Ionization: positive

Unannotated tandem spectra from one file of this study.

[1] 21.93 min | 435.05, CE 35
306.99 ... 100

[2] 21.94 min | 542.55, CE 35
307.18 ... 18
357.07 ... 21
392.01 ... 58
393.03 ... 34
414.19 ... 52
415.16 ... 31
448.87 ... 22
457.01 ... 29
466.76 ... 25
467.89 ... 66
468.85 ... 30
474.81 ... 100
478.06 ... 19
478.90 ... 27
484.09 ... 20
486.57 ... 27
498.23 ... 19
498.91 ... 17
524.08 ... 49
525.08 ... 46
533.34 ... 32
534.12 ... 29

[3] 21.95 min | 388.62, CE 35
257.94 ... 36
259.95 ... 17
261.02 ... 29
277.81 ... 30
306.93 ... 21
314.03 ... 16
315.05 ... 78
324.07 ... 17
325.06 ... 36
329.10 ... 100
330.31 ... 19
331.17 ... 19
331.88 ... 15
332.86 ... 27
344.00 ... 15
344.95 ... 15
359.93 ... 21
360.78 ... 23
370.16 ... 22
371.00 ... 26
379.07 ... 24
388.76 ... 23

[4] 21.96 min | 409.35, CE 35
207.87 ... 10
258.82 ... 11
277.84 ... 10
280.94 ... 13
294.12 ... 100
299.62 ... 18
334.94 ... 16
345.06 ... 27
345.98 ... 25
347.01 ... 15
349.22 ... 15
351.68 ... 78
352.97 ... 14
369.90 ... 14
371.02 ... 14
373.00 ... 12
391.10 ... 27
392.17 ... 25
394.40 ... 14
400.05 ... 10
400.77 ... 10
409.52 ... 11

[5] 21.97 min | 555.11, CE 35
340.67 ... 10
355.28 ... 6
404.82 ... 29
413.74 ... 58
414.40 ... 12
426.47 ... 17
427.10 ... 27
439.93 ... 7
449.41 ... 7
471.48 ... 10
480.97 ... 29
490.13 ... 15
491.04 ... 14
492.06 ... 6
494.31 ... 13
497.99 ... 6
498.90 ... 8
510.96 ... 6
536.42 ... 15
537.18 ... 30
545.33 ... 100
546.06 ... 52

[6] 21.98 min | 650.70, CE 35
346.29 ... 5
363.29 ... 45
364.32 ... 9
440.29 ... 5
458.24 ... 4
476.25 ... 5
516.20 ... 4
522.17 ... 7
523.10 ... 4
560.08 ... 4
573.41 ... 5
588.31 ... 6
589.39 ... 5
590.39 ... 5
605.63 ... 24
606.45 ... 59
607.42 ... 24
632.56 ... 55
633.45 ... 100
634.33 ... 78

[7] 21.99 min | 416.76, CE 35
157.97 ... 5
175.03 ... 100
204.75 ... 6
237.16 ... 5
242.25 ... 5
250.06 ... 4
254.05 ... 31
363.35 ... 11
398.48 ... 13
399.42 ... 26

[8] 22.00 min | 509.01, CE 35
345.04 ... 7
380.97 ... 7
434.85 ... 100

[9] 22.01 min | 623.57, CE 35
235.13 ... 8
257.09 ... 4
263.02 ... 10
274.24 ... 5
306.99 ... 9
321.27 ... 5
326.14 ... 9
332.16 ... 13
344.12 ... 32
350.22 ... 8
361.39 ... 5
403.33 ... 8
431.18 ... 15
434.95 ... 13
495.00 ... 17
605.51 ... 56
606.50 ... 100

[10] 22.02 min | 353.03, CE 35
201.86 ... 18
215.71 ... 17
218.84 ... 10
224.88 ... 99
225.94 ... 19
226.94 ... 33
228.97 ... 14
229.98 ... 13
230.88 ... 13
242.80 ... 30
244.28 ... 15
244.88 ... 18
262.73 ... 17
278.33 ... 13
279.08 ... 12
288.93 ... 67
296.82 ... 100
314.61 ... 18
324.84 ... 10
334.85 ... 27
336.30 ... 9
352.96 ... 17

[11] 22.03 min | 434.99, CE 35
306.96 ... 100

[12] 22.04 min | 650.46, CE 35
363.27 ... 37
474.06 ... 5
475.12 ... 6
500.28 ... 7
516.09 ... 9
518.37 ... 8
522.24 ... 17
522.98 ... 5
557.93 ... 7
560.13 ... 13
570.28 ... 5
575.90 ... 8
588.36 ... 6
589.48 ... 7
590.35 ... 7
605.71 ... 15
606.41 ... 60
607.62 ... 24
631.45 ... 8
632.48 ... 67
633.42 ... 100
634.32 ... 59

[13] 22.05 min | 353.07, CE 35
201.98 ... 12
216.00 ... 8
218.98 ... 11
224.93 ... 83
225.93 ... 16
226.90 ... 41
229.03 ... 8
229.93 ... 10
230.90 ... 9
235.08 ... 9
242.83 ... 28
244.82 ... 27
262.91 ... 12
278.97 ... 11
289.02 ... 52
296.11 ... 16
296.82 ... 100
314.84 ... 20
334.91 ... 32
335.86 ... 10
342.64 ... 9
352.92 ... 13

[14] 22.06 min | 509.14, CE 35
345.07 ... 6
381.03 ... 6
434.87 ... 100
500.49 ... 4

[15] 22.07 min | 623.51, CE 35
235.19 ... 7
263.07 ... 9
274.12 ... 5
307.07 ... 6
326.23 ... 8
332.34 ... 12
343.46 ... 4
344.32 ... 25
350.20 ... 8
361.36 ... 5
403.15 ... 8
420.37 ... 4
431.20 ... 16
434.88 ... 10
495.09 ... 12
605.47 ... 48
606.49 ... 100

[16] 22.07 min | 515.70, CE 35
174.91 ... 43
214.19 ... 5
225.02 ... 7
242.05 ... 29
257.17 ... 53
258.20 ... 8
271.22 ... 19
274.27 ... 14
306.10 ... 7
341.19 ... 18
364.94 ... 10
367.40 ... 5
368.37 ... 7
382.35 ... 6
385.23 ... 10
387.10 ... 6
441.08 ... 10
470.08 ... 8
473.43 ... 6
497.58 ... 46
498.34 ... 100
499.43 ... 28

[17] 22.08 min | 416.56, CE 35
158.06 ... 5
175.07 ... 100
204.79 ... 4
237.30 ... 5
242.18 ... 7
250.00 ... 5
254.15 ... 29
344.98 ... 6
346.20 ... 5
356.24 ... 4
363.35 ... 10
398.31 ... 16
399.34 ... 32

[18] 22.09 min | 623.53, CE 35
235.10 ... 6
257.21 ... 4
263.00 ... 9
274.17 ... 5
306.97 ... 6
321.25 ... 4
326.18 ... 9
332.20 ... 13
344.19 ... 27
350.16 ... 6
361.38 ... 5
403.20 ... 8
420.38 ... 5
431.06 ... 14
434.82 ... 8
495.05 ... 10
605.42 ... 48
606.45 ... 100

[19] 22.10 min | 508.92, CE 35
345.12 ... 15
381.02 ... 14
434.85 ... 100
490.90 ... 5
500.49 ... 8

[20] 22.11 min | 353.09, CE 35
171.87 ... 7
201.79 ... 9
215.84 ... 8
218.98 ... 12
224.94 ... 80
225.85 ... 18
226.98 ... 36
228.91 ... 13
229.87 ... 8
242.88 ... 26
243.88 ... 12
244.81 ... 25
262.91 ... 12
278.94 ... 15
280.71 ... 8
288.96 ... 55
290.08 ... 9
296.66 ... 100
314.84 ... 14
334.94 ... 18
335.92 ... 7
342.99 ... 12

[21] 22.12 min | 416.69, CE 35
157.99 ... 5
174.97 ... 100
204.91 ... 5
237.22 ... 4
241.91 ... 6
250.07 ... 4
254.11 ... 26
344.92 ... 4
356.35 ... 4
363.29 ... 11
398.26 ... 14
399.34 ... 26

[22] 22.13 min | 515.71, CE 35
158.06 ... 5
175.07 ... 39
213.98 ... 5
225.14 ... 8
242.05 ... 25
257.16 ... 46
258.07 ... 8
271.19 ... 18
274.16 ... 13
306.17 ... 5
341.27 ... 14
365.03 ... 8
367.18 ... 5
368.32 ... 8
382.33 ... 5
385.32 ... 5
387.08 ... 5
441.07 ... 6
473.41 ... 6
497.41 ... 26
498.47 ... 100
499.37 ... 27

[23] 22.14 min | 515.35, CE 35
158.00 ... 6
175.06 ... 38
208.18 ... 4
214.07 ... 5
225.06 ... 8
242.12 ... 31
257.15 ... 55
271.35 ... 19
274.23 ... 13
341.25 ... 19
364.97 ... 8
367.28 ... 7
368.24 ... 7
382.36 ... 7
385.29 ... 8
387.03 ... 5
402.32 ... 4
420.40 ... 4
441.04 ... 5
473.47 ... 5
497.59 ... 40
498.41 ... 100

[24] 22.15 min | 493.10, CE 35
306.96 ... 100
308.09 ... 13
342.93 ... 12
345.06 ... 11
358.52 ... 6
359.55 ... 4
362.94 ... 15
364.31 ... 5
364.93 ... 47
372.92 ... 11
382.89 ... 5
400.79 ... 7
418.06 ... 5
418.96 ... 35
422.16 ... 6
424.69 ... 4
428.97 ... 11
433.16 ... 5
448.94 ... 4
474.95 ... 14
476.12 ... 7
484.13 ... 8

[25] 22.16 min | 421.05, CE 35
292.94 ... 21
307.15 ... 70
310.99 ... 19
327.03 ... 24
329.97 ... 18
330.97 ... 54
344.97 ... 41
346.01 ... 18
347.06 ... 48
348.61 ... 18
357.07 ... 30
361.04 ... 18
363.23 ... 31
364.87 ... 43
376.31 ... 20
377.06 ... 31
378.52 ... 25
394.02 ... 19
402.58 ... 50
403.21 ... 60
410.66 ... 22
411.80 ... 100

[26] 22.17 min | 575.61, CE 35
306.97 ... 100
308.02 ... 11
389.91 ... 5
390.83 ... 7
424.95 ... 9
447.18 ... 37
454.88 ... 11
456.95 ... 13
483.05 ... 11
500.81 ... 26
511.11 ... 5
515.11 ... 5
557.43 ... 17
558.07 ... 58
566.13 ... 11
567.03 ... 5

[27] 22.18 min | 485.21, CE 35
184.04 ... 17
300.20 ... 8
302.21 ... 100
311.08 ... 9
335.01 ... 15
352.15 ... 7
357.08 ... 21
358.01 ... 10
374.79 ... 10
410.96 ... 29
416.90 ... 8
420.89 ... 15
421.91 ... 9
424.29 ... 18
425.23 ... 10
439.95 ... 8
441.15 ... 11
444.60 ... 7
467.19 ... 32
468.28 ... 20
469.69 ... 10
476.19 ... 13

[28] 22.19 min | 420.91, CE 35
270.74 ... 27
307.05 ... 81
331.09 ... 54
345.12 ... 84
346.09 ... 62
346.98 ... 45
353.28 ... 26
356.20 ... 25
357.20 ... 40
362.24 ... 29
363.10 ... 33
364.89 ... 47
365.76 ... 26
375.84 ... 34
377.07 ... 49
378.09 ... 49
392.13 ... 31
402.22 ... 95
403.15 ... 67
411.64 ... 100
412.53 ... 43
420.90 ... 61

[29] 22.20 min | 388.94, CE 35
260.19 ... 9
260.98 ... 38
296.74 ... 12
306.89 ... 29
314.14 ... 16
314.92 ... 68
316.13 ... 9
323.41 ... 11
324.75 ... 11
328.94 ... 100
331.04 ... 17
332.74 ... 23
333.76 ... 12
338.29 ... 10
345.75 ... 14
346.78 ... 17
360.71 ... 12
370.54 ... 20
371.26 ... 19
373.96 ... 11
378.81 ... 12
388.56 ... 22

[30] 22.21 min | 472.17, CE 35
286.89 ... 82
304.63 ... 29
306.98 ... 15
322.04 ... 10
343.89 ... 69
344.98 ... 100
361.06 ... 12
361.82 ... 10
396.29 ... 10
398.06 ... 19
408.72 ... 16
412.26 ... 13
414.29 ... 10
416.90 ... 10
426.99 ... 8
428.93 ... 13
435.82 ... 35
453.37 ... 18
454.06 ... 26
455.07 ... 13
462.75 ... 20
463.77 ... 22

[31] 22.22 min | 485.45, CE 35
184.16 ... 17
302.20 ... 100
334.96 ... 19
355.10 ... 21
356.95 ... 39
357.95 ... 22
374.82 ... 14
399.59 ... 14
410.96 ... 47
416.93 ... 12
421.27 ... 14
424.17 ... 17
425.11 ... 19
440.11 ... 13
441.16 ... 17
467.19 ... 42
468.10 ... 36
469.09 ... 12
469.86 ... 27
476.33 ... 24
485.09 ... 20
485.83 ... 14

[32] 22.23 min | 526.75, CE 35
325.02 ... 5
341.02 ... 12
342.12 ... 10
352.89 ... 10
375.98 ... 8
376.84 ... 12
398.19 ... 17
398.99 ... 48
416.74 ... 10
435.05 ... 15
451.06 ... 5
451.87 ... 12
452.91 ... 100
458.95 ... 6
463.11 ... 17
470.41 ... 22
498.97 ... 6
508.25 ... 6
509.06 ... 10
517.16 ... 13
518.33 ... 18
526.90 ... 6

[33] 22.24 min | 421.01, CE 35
306.89 ... 100
329.08 ... 20
330.23 ... 22
331.04 ... 37
345.09 ... 63
346.15 ... 40
346.94 ... 53
353.11 ... 21
361.36 ... 23
363.18 ... 30
364.90 ... 28
370.97 ... 22
376.02 ... 27
377.12 ... 41
378.18 ... 39
379.90 ... 21
392.99 ... 29
394.83 ... 21
402.36 ... 67
403.23 ... 50
411.29 ... 57
411.95 ... 57

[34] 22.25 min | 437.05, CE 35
309.00 ... 26
344.95 ... 100

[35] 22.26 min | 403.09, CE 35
257.22 ... 27
273.03 ... 35
274.96 ... 38
324.95 ... 27
328.01 ... 27
328.92 ... 79
329.98 ... 32
334.75 ... 26
338.96 ... 83
340.00 ... 26
342.56 ... 23
345.13 ... 55
346.14 ... 32
357.95 ... 33
362.41 ... 40
374.86 ... 31
385.16 ... 100
386.04 ... 29
388.30 ... 27
389.08 ... 24
394.02 ... 34
402.70 ... 28

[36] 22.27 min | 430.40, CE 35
244.80 ... 100
279.90 ... 30
302.03 ... 52
302.93 ... 29
306.98 ... 39
342.07 ... 50
345.00 ... 67
345.95 ... 33
354.99 ... 73
356.06 ... 96
357.05 ... 34
359.08 ... 66
359.74 ... 79
362.80 ... 32
366.88 ... 52
372.80 ... 46
375.02 ... 27
384.89 ... 35
412.20 ... 52
413.07 ... 57
420.93 ... 67
422.07 ... 36

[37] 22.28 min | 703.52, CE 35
307.02 ... 31
434.85 ... 54
553.05 ... 16
553.90 ... 6
558.05 ... 17
574.98 ... 100
576.08 ... 29
592.76 ... 7
618.38 ... 6
627.99 ... 7
628.96 ... 15
633.64 ... 9
638.88 ... 10
641.91 ... 6
646.47 ... 8
648.35 ... 6
675.83 ... 6
684.94 ... 8
685.60 ... 17
686.27 ... 11
693.91 ... 9
694.95 ... 7

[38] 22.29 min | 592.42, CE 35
234.20 ... 14
272.10 ... 6
321.18 ... 21
341.22 ... 10
355.22 ... 15
373.29 ... 8
390.32 ... 13
408.31 ... 51
410.18 ... 14
411.26 ... 7
428.26 ... 18
446.37 ... 15
464.12 ... 14
465.01 ... 20
517.75 ... 6
519.21 ... 7
520.04 ... 9
521.35 ... 6
528.68 ... 8
574.40 ... 100
583.26 ... 71
583.94 ... 34

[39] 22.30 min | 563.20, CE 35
544.92 ... 13
545.65 ... 7
553.53 ... 33
554.17 ... 100

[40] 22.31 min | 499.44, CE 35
313.81 ... 5
314.97 ... 4
349.02 ... 5
370.96 ... 14
388.82 ... 5
424.85 ... 10
435.89 ... 6
480.95 ... 7
482.05 ... 5
490.16 ... 100
491.01 ... 20

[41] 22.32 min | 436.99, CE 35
309.09 ... 22
345.01 ... 100

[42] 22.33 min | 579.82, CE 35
299.29 ... 17
307.08 ... 18
308.09 ... 18
309.05 ... 36
310.03 ... 16
311.01 ... 46
429.21 ... 25
430.15 ... 29
434.87 ... 28
451.12 ... 53
452.13 ... 45
465.07 ... 22
470.06 ... 17
505.05 ... 31
515.12 ... 18
519.36 ... 26
559.45 ... 23
561.38 ... 59
562.13 ... 100
563.04 ... 16
570.38 ... 62
571.21 ... 22

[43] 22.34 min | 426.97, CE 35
214.93 ... 100
232.65 ... 27
240.78 ... 19
241.81 ... 9
297.05 ... 11
298.11 ... 8
299.01 ... 31
307.01 ... 34
308.13 ... 7
316.00 ... 7
344.91 ... 98
353.02 ... 11
359.04 ... 7
363.08 ... 10
366.25 ... 7
370.89 ... 8
382.21 ... 22
408.29 ... 22
409.14 ... 18
410.13 ... 14
417.92 ... 6
426.74 ... 12

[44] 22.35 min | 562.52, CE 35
489.69 ... 4
544.39 ... 6
545.01 ... 17
553.78 ... 100

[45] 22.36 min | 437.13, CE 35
309.12 ... 19
345.07 ... 100

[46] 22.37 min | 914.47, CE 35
669.27 ... 34
700.04 ... 69
740.20 ... 28
763.98 ... 100
778.86 ... 63
783.97 ... 38
786.18 ... 32
786.94 ... 65
794.09 ... 31
821.41 ... 37
836.62 ... 73
839.83 ... 56
841.61 ... 68
845.45 ... 50
847.70 ... 36
850.42 ... 75
851.08 ... 45
858.51 ... 39
886.17 ... 33
896.96 ... 43
912.65 ... 36
914.79 ... 36

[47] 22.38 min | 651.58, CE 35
364.34 ... 6
454.89 ... 5
502.02 ... 5
522.90 ... 10
524.03 ... 7
559.22 ... 4
560.18 ... 7
587.33 ... 5
588.53 ... 5
606.47 ... 9
607.53 ... 17
608.41 ... 9
632.86 ... 6
633.47 ... 71
634.37 ... 100
635.38 ... 31
641.96 ... 5
642.64 ... 4
643.26 ... 10

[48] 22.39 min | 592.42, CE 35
234.08 ... 14
321.29 ... 21
341.10 ... 8
355.31 ... 13
372.26 ... 7
373.37 ... 7
390.29 ... 9
408.22 ... 55
410.16 ... 16
418.14 ... 7
428.21 ... 24
446.21 ... 14
463.99 ... 12
464.90 ... 18
518.01 ... 8
519.07 ... 8
520.21 ... 8
521.26 ... 12
528.52 ... 8
574.34 ... 100
582.89 ... 27
583.76 ... 59

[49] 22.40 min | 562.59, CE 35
489.90 ... 4
544.51 ... 5
545.20 ... 15
553.77 ... 100

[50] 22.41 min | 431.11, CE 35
218.91 ... 22
280.86 ... 18
303.17 ... 100
316.25 ... 45
320.94 ... 18
342.13 ... 17
343.23 ... 20
347.19 ... 23
349.03 ... 18
356.98 ... 20
359.44 ... 37
360.67 ... 36
366.77 ... 15
368.98 ... 15
375.09 ... 18
389.92 ... 14
412.33 ... 26
413.22 ... 52
414.21 ... 17
419.14 ... 22
421.99 ... 27
430.79 ... 19

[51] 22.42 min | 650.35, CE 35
346.28 ... 5
363.37 ... 51
389.18 ... 5
440.22 ... 5
458.27 ... 5
476.32 ... 5
492.00 ... 6
516.05 ... 5
521.90 ... 9
522.95 ... 5
558.13 ... 5
562.33 ... 5
580.43 ... 5
588.41 ... 8
589.44 ... 6
590.36 ... 7
605.49 ... 5
606.45 ... 100
631.47 ... 5
632.53 ... 67
633.39 ... 56
634.21 ... 9

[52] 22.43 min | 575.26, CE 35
307.07 ... 100
379.01 ... 4
389.98 ... 10
407.55 ... 4
425.00 ... 9
447.05 ... 39
454.98 ... 9
456.89 ... 15
464.59 ... 5
482.97 ... 6
500.94 ... 26
501.97 ... 4
510.27 ... 6
515.28 ... 4
556.32 ... 7
557.21 ... 16
558.00 ... 55
565.64 ... 35
566.68 ... 9

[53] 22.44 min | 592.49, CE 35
234.11 ... 5
321.30 ... 10
323.27 ... 5
355.35 ... 6
390.34 ... 5
408.26 ... 21
410.22 ... 6
428.29 ... 4
442.01 ... 8
446.20 ... 5
464.24 ... 13
465.03 ... 13
482.61 ... 5
518.05 ... 5
519.25 ... 7
528.60 ... 6
574.43 ... 51
583.21 ... 100
584.08 ... 22

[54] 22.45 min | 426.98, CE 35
214.82 ... 81
232.64 ... 28
240.84 ... 7
241.93 ... 10
298.04 ... 12
299.04 ... 35
307.00 ... 35
308.02 ... 8
316.93 ... 9
345.05 ... 100
352.03 ... 9
353.03 ... 11
359.04 ... 10
363.18 ... 7
370.77 ... 7
382.30 ... 17
408.31 ... 22
408.99 ... 21
409.76 ... 12
418.34 ... 7
424.46 ... 7
426.73 ... 8

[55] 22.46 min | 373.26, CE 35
242.94 ... 100
244.05 ... 14
260.01 ... 6
260.68 ... 25
298.75 ... 5
316.86 ... 6
345.92 ... 9
355.06 ... 9
372.87 ... 28

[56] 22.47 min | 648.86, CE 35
437.03 ... 34
499.06 ... 22
520.05 ... 61
521.06 ... 100
538.70 ... 19
557.02 ... 88
558.91 ... 21
574.86 ... 66
577.09 ... 20
580.86 ... 19
584.68 ... 24
586.22 ... 28
588.52 ... 41
590.86 ... 39
591.86 ... 36
604.76 ... 35
630.46 ... 62
631.45 ... 61
632.43 ... 22
639.09 ... 52
640.21 ... 48
648.59 ... 20

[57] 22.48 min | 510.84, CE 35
306.93 ... 40
324.95 ... 12
325.90 ... 19
344.95 ... 59
346.98 ... 14
361.01 ... 14
381.08 ... 12
382.34 ... 20
382.97 ... 78
400.82 ... 27
419.04 ... 12
421.06 ... 11
434.78 ... 45
435.86 ... 100
436.86 ... 97
446.27 ... 12
447.08 ... 23
492.27 ... 20
492.95 ... 11
493.59 ... 38
501.11 ... 28
501.98 ... 34

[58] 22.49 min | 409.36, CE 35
146.98 ... 10
207.80 ... 10
277.68 ... 11
280.94 ... 9
294.23 ... 100
299.89 ... 11
335.02 ... 16
344.95 ... 10
345.94 ... 29
347.05 ... 11
351.10 ... 14
351.71 ... 69
352.82 ... 15
364.14 ... 10
365.27 ... 10
369.76 ... 9
370.95 ... 13
390.97 ... 24
392.18 ... 29
394.31 ... 16
399.55 ... 14
400.52 ... 12

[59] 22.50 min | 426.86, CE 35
214.89 ... 33
232.55 ... 9
240.92 ... 100
258.66 ... 22
298.00 ... 31
299.07 ... 13
307.15 ... 14
308.01 ... 4
315.89 ... 4
316.91 ... 4
317.94 ... 5
345.10 ... 40
351.96 ... 5
362.15 ... 6
368.66 ... 4
370.87 ... 7
382.30 ... 7
406.01 ... 7
408.15 ... 10
409.04 ... 11
416.90 ... 5
418.08 ... 8

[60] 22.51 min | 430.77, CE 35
244.96 ... 33
302.01 ... 36
303.11 ... 31
306.91 ... 100
316.16 ... 19
342.16 ... 42
344.96 ... 24
346.06 ... 20
355.02 ... 43
356.07 ... 93
356.98 ... 22
358.75 ... 18
359.74 ... 48
360.81 ... 27
362.05 ... 20
364.81 ... 30
366.99 ... 26
372.89 ... 40
389.85 ... 20
412.16 ... 48
413.15 ... 39
421.22 ... 27

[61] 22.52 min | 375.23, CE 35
224.03 ... 23
238.04 ... 5
239.97 ... 9
241.87 ... 14
244.82 ... 5
249.02 ... 15
255.85 ... 5
269.96 ... 15
283.03 ... 10
300.93 ... 11
307.03 ... 100
311.04 ... 87
317.15 ... 4
328.85 ... 13
330.02 ... 6
330.99 ... 9
346.87 ... 9
356.81 ... 7
359.40 ... 5
366.01 ... 5
375.02 ... 4

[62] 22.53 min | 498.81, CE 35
370.92 ... 6
434.99 ... 4
438.92 ... 5
480.35 ... 5
481.14 ... 4
489.70 ... 100
490.50 ... 15

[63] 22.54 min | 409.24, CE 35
146.94 ... 7
207.91 ... 13
223.99 ... 6
224.96 ... 7
277.89 ... 6
281.08 ... 8
294.11 ... 100
344.90 ... 14
346.09 ... 26
348.92 ... 8
350.19 ... 6
351.08 ... 11
351.93 ... 92
353.04 ... 14
354.96 ... 5
365.10 ... 10
368.94 ... 7
380.90 ... 7
391.08 ... 19
392.09 ... 15
400.14 ... 6
400.80 ... 7
